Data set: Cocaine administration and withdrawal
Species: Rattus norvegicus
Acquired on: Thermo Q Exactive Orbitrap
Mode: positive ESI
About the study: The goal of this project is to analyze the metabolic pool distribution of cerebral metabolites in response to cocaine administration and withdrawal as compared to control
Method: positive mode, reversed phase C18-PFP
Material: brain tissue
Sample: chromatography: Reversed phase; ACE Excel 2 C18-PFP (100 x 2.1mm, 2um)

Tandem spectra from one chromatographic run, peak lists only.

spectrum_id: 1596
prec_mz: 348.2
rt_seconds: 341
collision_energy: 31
[202.4, 2]
[223.1, 4]
[237.2, 2]
[263.1, 2]
[273.1, 2]
[277.2, 2]
[289.3, 2]
[291.3, 2]
[297.4, 3]
[299.2, 2]
[303.0, 2]
[305.4, 2]
[315.3, 4]
[317.2, 2]
[319.2, 1]
[329.2, 3]
[331.0, 100]
[343.2, 2]

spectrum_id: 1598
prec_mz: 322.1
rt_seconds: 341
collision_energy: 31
[121.2, 3]
[135.1, 3]
[149.2, 3]
[161.1, 4]
[163.2, 3]
[167.1, 3]
[177.1, 3]
[189.3, 3]
[203.2, 3]
[207.1, 6]
[217.2, 2]
[221.3, 11]
[223.2, 3]
[235.2, 5]
[259.2, 3]
[269.2, 11]
[287.3, 14]
[305.2, 100]

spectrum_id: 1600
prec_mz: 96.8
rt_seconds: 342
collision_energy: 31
[55.3, 75]
[69.0, 100]

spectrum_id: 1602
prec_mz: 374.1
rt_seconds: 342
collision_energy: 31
[219.2, 5]
[249.3, 6]
[281.2, 4]
[313.0, 11]
[314.3, 6]
[315.1, 4]
[327.0, 3]
[329.2, 4]
[339.3, 40]
[341.1, 30]
[342.0, 12]
[343.0, 6]
[344.4, 3]
[345.2, 3]
[355.3, 15]
[356.6, 34]
[357.2, 100]
[358.1, 4]

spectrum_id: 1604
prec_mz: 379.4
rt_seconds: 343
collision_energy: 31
[109.2, 3]
[144.7, 10]
[193.2, 7]
[216.4, 13]
[217.9, 3]
[288.9, 33]
[290.1, 17]
[325.3, 4]
[329.4, 4]
[343.7, 3]
[346.3, 23]
[347.5, 22]
[348.3, 9]
[360.2, 19]
[361.0, 100]
[362.1, 24]
[371.1, 3]
[379.5, 4]

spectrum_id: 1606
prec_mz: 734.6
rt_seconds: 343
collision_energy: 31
[437.3, 12]
[439.0, 11]
[453.3, 14]
[478.3, 14]
[647.5, 12]
[657.3, 11]
[659.6, 14]
[670.4, 19]
[671.5, 23]
[672.7, 32]
[673.7, 19]
[687.4, 14]
[701.7, 100]
[703.3, 26]
[705.7, 13]
[715.6, 58]
[716.5, 37]
[717.6, 20]

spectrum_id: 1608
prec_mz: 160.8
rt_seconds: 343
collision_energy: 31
[101.1, 2]
[102.2, 1]
[114.3, 2]
[115.1, 1]
[116.3, 1]
[117.1, 6]
[118.1, 2]
[119.1, 2]
[128.2, 11]
[129.0, 100]
[132.2, 1]
[133.1, 2]
[142.0, 4]
[143.1, 9]
[144.1, 2]

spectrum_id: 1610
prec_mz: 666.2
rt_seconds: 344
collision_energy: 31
[319.4, 22]
[325.2, 15]
[409.4, 14]
[476.9, 13]
[485.3, 56]
[489.6, 11]
[577.3, 13]
[593.3, 15]
[604.7, 36]
[609.2, 44]
[632.1, 12]
[633.5, 51]
[634.5, 30]
[635.5, 23]
[636.8, 14]
[647.5, 100]
[648.6, 71]
[649.3, 19]

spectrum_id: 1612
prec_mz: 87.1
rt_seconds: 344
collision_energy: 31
[55.1, 100]
[57.2, 9]
[59.1, 1]
[69.1, 52]
[87.2, 2]

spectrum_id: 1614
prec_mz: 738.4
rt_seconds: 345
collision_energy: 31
[216.7, 6]
[288.9, 100]
[358.9, 2]
[359.7, 3]
[360.4, 9]
[361.1, 29]
[431.5, 4]
[432.2, 6]
[433.0, 40]
[503.4, 3]
[504.9, 35]
[575.1, 2]
[576.3, 7]
[577.1, 17]
[648.4, 7]
[649.2, 11]
[720.3, 10]
[721.1, 85]

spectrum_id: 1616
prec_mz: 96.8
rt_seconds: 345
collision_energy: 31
[55.2, 100]

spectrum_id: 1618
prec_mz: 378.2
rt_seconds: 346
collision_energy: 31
[145.0, 16]
[180.8, 16]
[189.1, 8]
[216.1, 10]
[216.9, 17]
[224.3, 7]
[225.3, 15]
[261.2, 6]
[288.9, 26]
[291.3, 6]
[317.2, 5]
[319.1, 5]
[345.1, 10]
[346.2, 17]
[347.2, 13]
[359.4, 10]
[360.3, 8]
[360.9, 100]

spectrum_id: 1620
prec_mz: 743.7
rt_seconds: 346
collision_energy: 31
[289.9, 24]
[317.5, 23]
[361.7, 30]
[434.1, 21]
[475.2, 18]
[497.2, 13]
[507.0, 26]
[508.0, 12]
[512.9, 16]
[590.3, 26]
[625.4, 17]
[671.4, 55]
[697.4, 12]
[707.9, 12]
[711.0, 15]
[724.5, 63]
[725.3, 100]
[743.7, 32]

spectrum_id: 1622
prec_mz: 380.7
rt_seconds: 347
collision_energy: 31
[164.3, 37]
[191.9, 6]
[200.2, 100]
[201.3, 12]
[228.0, 4]
[263.8, 5]
[281.4, 6]
[307.0, 7]
[309.2, 6]
[313.2, 23]
[320.6, 6]
[335.3, 5]
[347.3, 12]
[348.3, 20]
[349.2, 26]
[361.5, 8]
[362.3, 5]
[363.3, 17]

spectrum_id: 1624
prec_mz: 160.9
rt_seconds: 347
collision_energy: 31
[101.1, 2]
[114.2, 2]
[115.1, 2]
[117.1, 6]
[118.1, 1]
[119.1, 1]
[128.2, 9]
[129.0, 100]
[132.1, 2]
[133.1, 3]
[142.1, 4]
[143.1, 8]
[144.2, 2]

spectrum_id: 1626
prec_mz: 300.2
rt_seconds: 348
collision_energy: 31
[156.4, 2]
[183.1, 2]
[239.2, 2]
[249.2, 3]
[253.2, 2]
[255.0, 7]
[257.1, 2]
[265.1, 2]
[267.0, 24]
[268.1, 3]
[269.1, 6]
[271.1, 10]
[272.0, 2]
[273.0, 5]
[281.1, 9]
[282.5, 17]
[283.2, 100]
[285.1, 3]

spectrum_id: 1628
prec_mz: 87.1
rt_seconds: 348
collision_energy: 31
[55.1, 100]
[56.6, 1]
[57.2, 7]
[59.2, 3]
[69.1, 52]
[87.2, 2]

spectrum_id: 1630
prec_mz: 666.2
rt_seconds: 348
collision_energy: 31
[287.0, 11]
[288.8, 41]
[360.8, 13]
[432.4, 13]
[485.3, 32]
[504.8, 14]
[573.5, 12]
[577.0, 13]
[598.1, 16]
[603.6, 26]
[604.7, 25]
[605.4, 18]
[609.3, 18]
[633.4, 38]
[634.5, 23]
[647.7, 42]
[649.0, 100]
[650.0, 9]

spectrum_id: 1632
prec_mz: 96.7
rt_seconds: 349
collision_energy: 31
[55.1, 89]
[68.2, 44]
[69.2, 40]
[79.1, 100]

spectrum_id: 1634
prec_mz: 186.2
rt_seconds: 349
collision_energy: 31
[110.1, 100]
[111.2, 8]
[123.2, 18]
[125.2, 7]
[126.1, 14]
[127.1, 7]
[139.2, 12]
[140.3, 10]
[141.1, 10]
[143.2, 11]
[151.1, 7]
[153.1, 56]
[154.0, 18]
[155.1, 11]
[157.0, 11]
[167.1, 61]
[168.3, 37]
[169.1, 58]

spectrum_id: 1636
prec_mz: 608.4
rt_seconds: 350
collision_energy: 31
[463.4, 1]
[541.5, 1]
[545.6, 1]
[547.4, 2]
[549.1, 2]
[551.2, 3]
[558.8, 6]
[559.5, 10]
[563.4, 1]
[575.4, 9]
[576.4, 3]
[577.4, 2]
[589.0, 3]
[589.6, 10]
[590.4, 53]
[591.2, 100]
[592.1, 2]

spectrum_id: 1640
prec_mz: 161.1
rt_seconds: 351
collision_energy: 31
[117.1, 3]
[128.1, 4]
[129.1, 100]
[133.1, 2]
[142.2, 2]
[143.1, 4]
[144.2, 2]

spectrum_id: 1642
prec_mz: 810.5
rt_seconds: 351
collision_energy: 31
[288.2, 7]
[289.0, 100]
[360.2, 11]
[361.0, 38]
[432.8, 59]
[504.1, 17]
[505.1, 45]
[551.3, 15]
[552.4, 27]
[553.4, 7]
[576.0, 7]
[577.0, 33]
[648.1, 9]
[649.0, 28]
[720.6, 19]
[749.4, 14]
[792.6, 19]
[793.3, 65]

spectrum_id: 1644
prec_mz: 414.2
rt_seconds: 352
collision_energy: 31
[171.0, 15]
[189.1, 10]
[295.3, 38]
[301.2, 100]
[302.2, 14]
[311.2, 14]
[353.1, 11]
[354.4, 10]
[369.3, 31]
[371.3, 39]
[381.2, 53]
[382.4, 10]
[383.0, 11]
[384.9, 25]
[386.0, 11]
[389.2, 14]
[395.3, 17]
[396.3, 10]

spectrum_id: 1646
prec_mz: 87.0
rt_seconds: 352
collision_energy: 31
[55.1, 100]
[57.2, 8]
[69.1, 56]
[87.2, 1]

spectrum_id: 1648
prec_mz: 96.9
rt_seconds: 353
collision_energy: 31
[55.2, 65]
[69.3, 100]
[79.3, 14]

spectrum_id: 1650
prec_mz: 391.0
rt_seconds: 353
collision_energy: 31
[149.1, 100]
[167.1, 24]
[177.0, 4]
[233.2, 6]
[260.0, 10]
[260.9, 4]
[278.9, 31]
[306.6, 10]
[331.2, 10]
[334.2, 6]
[347.1, 11]
[358.2, 6]
[359.4, 13]
[360.3, 7]
[372.4, 8]
[373.2, 26]
[376.4, 4]
[379.1, 6]

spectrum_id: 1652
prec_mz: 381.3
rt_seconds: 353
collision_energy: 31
[200.3, 15]
[225.3, 10]
[227.3, 7]
[251.3, 8]
[269.2, 17]
[293.3, 6]
[295.4, 8]
[317.4, 7]
[320.0, 8]
[321.2, 28]
[337.0, 17]
[339.0, 23]
[340.3, 11]
[348.3, 35]
[349.2, 100]
[350.2, 16]
[363.4, 48]
[364.8, 9]

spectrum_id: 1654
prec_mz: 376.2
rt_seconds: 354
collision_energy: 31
[359.1, 100]

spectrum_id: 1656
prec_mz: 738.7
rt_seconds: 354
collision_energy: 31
[473.1, 8]
[504.8, 7]
[597.4, 11]
[665.3, 7]
[674.1, 8]
[677.5, 11]
[678.2, 9]
[691.7, 7]
[693.2, 8]
[695.3, 100]
[696.4, 9]
[705.6, 20]
[706.4, 13]
[707.7, 19]
[719.6, 16]
[720.5, 15]
[721.5, 22]
[723.0, 9]

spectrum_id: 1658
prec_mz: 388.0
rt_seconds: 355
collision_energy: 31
[172.1, 14]
[295.2, 11]
[296.5, 18]
[311.1, 9]
[326.2, 13]
[327.0, 31]
[330.8, 9]
[341.4, 21]
[342.4, 12]
[355.2, 55]
[356.4, 17]
[358.9, 61]
[361.1, 20]
[369.3, 17]
[370.6, 46]
[371.3, 100]
[372.8, 14]
[376.8, 11]

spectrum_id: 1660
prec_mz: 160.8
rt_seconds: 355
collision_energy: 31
[101.1, 2]
[114.1, 1]
[115.1, 2]
[117.1, 7]
[128.2, 9]
[129.0, 100]
[133.1, 2]
[142.3, 4]
[143.0, 8]
[144.1, 2]

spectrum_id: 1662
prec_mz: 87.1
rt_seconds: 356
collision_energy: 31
[55.1, 100]
[57.2, 9]
[69.1, 64]
[87.2, 1]

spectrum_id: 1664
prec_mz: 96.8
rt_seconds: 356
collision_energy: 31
[55.1, 100]
[69.0, 27]
[79.4, 26]
[81.1, 31]

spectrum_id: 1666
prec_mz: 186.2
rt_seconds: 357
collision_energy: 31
[110.1, 93]
[111.1, 12]
[123.2, 22]
[126.2, 10]
[127.1, 5]
[139.2, 10]
[140.2, 6]
[141.1, 11]
[142.2, 4]
[143.1, 6]
[151.1, 10]
[153.1, 57]
[154.1, 14]
[155.1, 6]
[157.2, 11]
[167.1, 72]
[168.2, 47]
[169.1, 100]

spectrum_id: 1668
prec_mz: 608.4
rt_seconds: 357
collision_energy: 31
[547.1, 1]
[549.1, 1]
[558.6, 4]
[559.5, 10]
[571.5, 1]
[574.8, 1]
[575.5, 4]
[576.6, 1]
[577.6, 1]
[588.8, 1]
[589.6, 6]
[590.5, 40]
[591.2, 100]
[592.1, 1]

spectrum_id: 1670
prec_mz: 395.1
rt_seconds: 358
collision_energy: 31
[153.0, 100]
[264.1, 6]
[264.8, 28]

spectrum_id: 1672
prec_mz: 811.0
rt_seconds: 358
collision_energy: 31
[416.5, 13]
[417.4, 100]
[792.5, 1]
[793.2, 1]

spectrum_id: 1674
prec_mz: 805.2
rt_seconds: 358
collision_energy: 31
[615.0, 32]
[673.6, 44]
[693.1, 29]
[722.3, 49]
[730.7, 31]
[742.8, 48]
[743.8, 58]
[744.8, 39]
[756.4, 61]
[771.4, 57]
[773.2, 46]
[774.5, 33]
[786.3, 35]
[787.6, 100]
[789.0, 47]
[789.7, 36]
[795.3, 37]
[805.1, 52]

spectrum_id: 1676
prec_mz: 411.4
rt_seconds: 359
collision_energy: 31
[125.1, 20]
[172.4, 22]
[226.2, 42]
[255.2, 23]
[281.3, 26]
[296.1, 25]
[308.4, 26]
[325.8, 15]
[326.4, 13]
[338.1, 22]
[366.7, 32]
[379.3, 13]
[380.6, 100]
[381.8, 15]
[382.9, 45]
[393.5, 42]
[394.5, 67]
[411.4, 21]

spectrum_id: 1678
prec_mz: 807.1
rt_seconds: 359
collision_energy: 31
[338.3, 42]
[411.7, 43]
[413.5, 39]
[477.3, 39]
[523.3, 69]
[608.4, 73]
[687.0, 48]
[721.7, 36]
[734.0, 43]
[761.4, 40]
[774.8, 56]
[775.8, 100]
[776.6, 48]
[777.9, 43]
[779.2, 33]
[787.6, 88]
[789.5, 53]
[806.9, 77]

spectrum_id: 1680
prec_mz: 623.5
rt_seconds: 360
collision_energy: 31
[258.1, 1]
[314.0, 8]
[314.7, 1]
[368.7, 1]
[370.2, 20]
[384.6, 1]
[403.0, 1]
[425.0, 4]
[426.1, 100]
[426.8, 30]
[431.2, 1]
[453.1, 3]
[475.1, 4]
[515.0, 3]
[587.1, 6]
[588.2, 2]

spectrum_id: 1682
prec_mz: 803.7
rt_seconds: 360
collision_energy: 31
[605.8, 48]
[643.5, 40]
[645.4, 61]
[647.1, 52]
[648.0, 100]
[715.4, 51]
[742.8, 52]
[754.3, 53]
[757.0, 79]
[758.0, 70]
[759.1, 41]
[770.5, 68]
[774.1, 47]
[774.9, 78]
[784.1, 47]
[785.0, 68]
[787.0, 41]
[792.3, 47]

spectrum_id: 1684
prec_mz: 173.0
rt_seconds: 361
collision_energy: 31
[141.1, 100]
[158.9, 1]

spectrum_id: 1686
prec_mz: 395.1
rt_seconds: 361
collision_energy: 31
[153.0, 100]
[264.0, 5]
[264.8, 28]
[364.8, 1]

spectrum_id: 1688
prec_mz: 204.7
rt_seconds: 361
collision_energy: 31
[84.2, 1]
[149.2, 2]
[158.1, 2]
[159.1, 6]
[160.0, 7]
[161.0, 100]
[162.0, 2]
[163.1, 3]
[169.9, 7]
[172.2, 3]
[173.0, 9]
[176.2, 1]
[177.0, 4]
[179.0, 21]
[180.1, 1]
[186.0, 5]
[187.1, 20]
[188.0, 2]

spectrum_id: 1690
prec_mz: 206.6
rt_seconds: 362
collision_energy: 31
[135.1, 9]
[149.1, 11]
[151.1, 10]
[160.0, 10]
[161.0, 49]
[162.0, 25]
[163.0, 76]
[165.0, 18]
[173.9, 54]
[175.0, 100]
[177.1, 65]
[178.1, 9]
[179.0, 52]
[188.1, 20]
[189.2, 39]
[191.1, 8]
[193.0, 11]
[195.0, 20]

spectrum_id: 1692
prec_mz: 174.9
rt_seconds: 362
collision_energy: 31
[143.1, 100]
[160.9, 1]

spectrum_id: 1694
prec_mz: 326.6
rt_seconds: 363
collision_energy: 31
[281.0, 1]
[294.8, 100]
[312.6, 9]

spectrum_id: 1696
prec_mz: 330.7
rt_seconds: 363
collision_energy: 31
[297.7, 32]
[298.7, 100]
[315.8, 5]
[316.6, 8]

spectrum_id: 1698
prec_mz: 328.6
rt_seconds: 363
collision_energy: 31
[282.2, 1]
[283.1, 2]
[294.8, 4]
[296.0, 22]
[296.8, 100]
[311.3, 2]
[313.6, 3]
[314.5, 10]

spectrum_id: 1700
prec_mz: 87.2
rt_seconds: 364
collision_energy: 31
[55.1, 100]
[57.2, 9]
[59.1, 1]
[69.2, 57]
[87.2, 2]

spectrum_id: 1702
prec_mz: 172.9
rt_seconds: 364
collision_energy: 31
[141.1, 100]

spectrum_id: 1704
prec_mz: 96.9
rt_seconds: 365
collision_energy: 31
[55.0, 100]
[68.2, 13]
[69.2, 82]
[79.2, 90]

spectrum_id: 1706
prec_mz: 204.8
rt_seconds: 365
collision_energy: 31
[126.2, 1]
[149.2, 3]
[154.2, 2]
[157.3, 2]
[158.1, 2]
[159.1, 10]
[160.9, 100]
[162.1, 2]
[163.0, 3]
[169.1, 2]
[170.0, 2]
[172.1, 6]
[173.1, 2]
[175.2, 1]
[177.1, 5]
[179.0, 21]
[186.2, 15]
[187.1, 18]

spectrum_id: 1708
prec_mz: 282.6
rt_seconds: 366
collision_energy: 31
[153.2, 10]
[177.2, 10]
[209.1, 9]
[218.9, 8]
[223.1, 18]
[236.1, 29]
[237.0, 40]
[238.1, 14]
[239.0, 26]
[247.1, 19]
[250.0, 90]
[251.0, 84]
[253.0, 15]
[264.2, 41]
[265.0, 100]
[265.9, 22]
[267.0, 16]
[268.9, 8]

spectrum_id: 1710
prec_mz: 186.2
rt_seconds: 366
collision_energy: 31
[110.1, 53]
[111.2, 7]
[123.1, 21]
[126.1, 8]
[139.2, 8]
[140.2, 5]
[141.1, 11]
[142.0, 7]
[143.1, 11]
[149.1, 5]
[151.2, 12]
[153.0, 18]
[154.1, 16]
[155.1, 6]
[157.0, 8]
[167.1, 47]
[168.2, 38]
[169.0, 100]

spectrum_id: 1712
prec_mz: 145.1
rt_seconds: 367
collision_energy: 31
[85.1, 100]
[86.2, 6]
[99.1, 1]
[100.0, 2]
[101.0, 11]
[103.2, 5]
[113.2, 2]
[127.1, 40]

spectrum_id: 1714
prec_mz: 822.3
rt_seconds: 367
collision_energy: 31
[521.5, 2]
[523.5, 64]
[549.5, 100]
[551.4, 19]
[577.5, 50]
[605.5, 1]
[803.7, 1]
[804.8, 1]
[805.5, 8]

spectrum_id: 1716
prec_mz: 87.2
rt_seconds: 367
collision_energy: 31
[55.1, 100]
[56.2, 1]
[57.1, 9]
[69.2, 53]

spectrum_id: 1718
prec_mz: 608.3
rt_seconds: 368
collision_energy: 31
[311.4, 1]
[323.3, 29]
[324.3, 5]
[337.4, 1]
[340.6, 3]
[557.2, 1]
[558.7, 2]
[559.5, 11]
[573.5, 5]
[574.7, 2]
[575.3, 3]
[588.7, 3]
[589.4, 9]
[590.4, 19]
[591.2, 100]

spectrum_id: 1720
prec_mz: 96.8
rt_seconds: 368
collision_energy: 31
[55.1, 47]
[69.0, 42]
[79.1, 100]

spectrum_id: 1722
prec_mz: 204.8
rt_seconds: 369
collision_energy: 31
[149.1, 4]
[158.1, 4]
[159.0, 12]
[160.0, 7]
[161.0, 100]
[162.0, 2]
[163.2, 3]
[168.9, 4]
[170.1, 3]
[172.0, 11]
[173.1, 5]
[176.1, 3]
[177.0, 4]
[179.0, 25]
[186.1, 27]
[187.2, 25]
[188.2, 2]
[204.6, 3]

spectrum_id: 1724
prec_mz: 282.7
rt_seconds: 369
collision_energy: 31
[177.0, 8]
[223.2, 12]
[225.1, 9]
[235.9, 19]
[237.0, 26]
[238.1, 8]
[238.9, 20]
[247.2, 22]
[250.0, 63]
[251.0, 64]
[253.0, 17]
[254.0, 8]
[255.1, 14]
[264.2, 26]
[265.1, 100]
[266.0, 15]
[267.0, 12]
[268.0, 10]

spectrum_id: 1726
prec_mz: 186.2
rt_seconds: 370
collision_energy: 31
[110.2, 48]
[111.2, 7]
[123.1, 28]
[126.2, 9]
[139.1, 9]
[140.1, 6]
[141.1, 13]
[142.1, 8]
[143.1, 15]
[149.1, 8]
[150.9, 16]
[153.1, 25]
[154.1, 14]
[155.1, 7]
[156.9, 10]
[167.1, 58]
[168.3, 36]
[169.0, 100]

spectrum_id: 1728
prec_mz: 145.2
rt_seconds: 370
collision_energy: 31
[85.1, 100]
[86.2, 7]
[98.1, 1]
[99.1, 2]
[100.2, 1]
[101.0, 9]
[103.2, 6]
[127.0, 44]

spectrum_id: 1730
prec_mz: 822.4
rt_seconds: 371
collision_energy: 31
[521.6, 2]
[523.5, 61]
[549.5, 100]
[551.5, 20]
[577.5, 47]
[605.5, 2]
[803.7, 1]
[805.5, 9]

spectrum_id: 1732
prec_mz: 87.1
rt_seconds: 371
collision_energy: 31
[55.1, 100]
[57.1, 10]
[59.1, 1]
[69.1, 54]
[87.2, 2]

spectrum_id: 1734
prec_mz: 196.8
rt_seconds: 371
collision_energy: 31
[137.1, 14]
[139.1, 5]
[151.0, 11]
[152.0, 9]
[153.0, 16]
[154.0, 16]
[155.2, 6]
[161.1, 6]
[164.0, 39]
[165.0, 22]
[166.4, 9]
[167.0, 100]
[168.1, 9]
[169.1, 12]
[178.0, 25]
[179.0, 53]
[180.2, 6]
[183.1, 8]

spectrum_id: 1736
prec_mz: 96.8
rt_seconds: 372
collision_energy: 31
[55.0, 53]
[56.1, 16]
[67.2, 6]
[69.2, 65]
[79.2, 100]
[97.1, 12]

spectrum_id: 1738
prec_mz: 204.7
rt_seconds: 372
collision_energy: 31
[60.2, 2]
[145.1, 2]
[154.1, 2]
[158.1, 7]
[159.1, 17]
[160.0, 12]
[161.0, 100]
[163.1, 3]
[169.1, 8]
[170.1, 5]
[172.0, 16]
[173.0, 8]
[175.0, 3]
[176.0, 4]
[177.0, 6]
[179.0, 23]
[186.1, 43]
[187.0, 45]

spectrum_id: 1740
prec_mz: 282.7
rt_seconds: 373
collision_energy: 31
[153.2, 36]
[220.0, 16]
[221.0, 10]
[223.1, 15]
[235.9, 15]
[237.0, 30]
[238.0, 14]
[239.0, 23]
[247.2, 16]
[249.4, 11]
[250.0, 57]
[251.0, 73]
[253.2, 14]
[254.1, 13]
[255.0, 17]
[264.0, 28]
[265.1, 100]
[267.2, 14]

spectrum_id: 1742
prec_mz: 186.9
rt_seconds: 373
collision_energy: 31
[111.1, 8]
[123.0, 15]
[127.1, 17]
[129.1, 11]
[140.1, 8]
[141.1, 21]
[142.1, 20]
[143.1, 38]
[144.1, 7]
[145.2, 8]
[151.2, 9]
[154.3, 24]
[155.0, 100]
[156.8, 7]
[159.1, 20]
[168.3, 30]
[169.1, 75]
[170.0, 24]

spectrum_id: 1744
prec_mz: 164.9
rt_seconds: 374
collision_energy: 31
[132.2, 5]
[133.0, 100]
[151.0, 1]
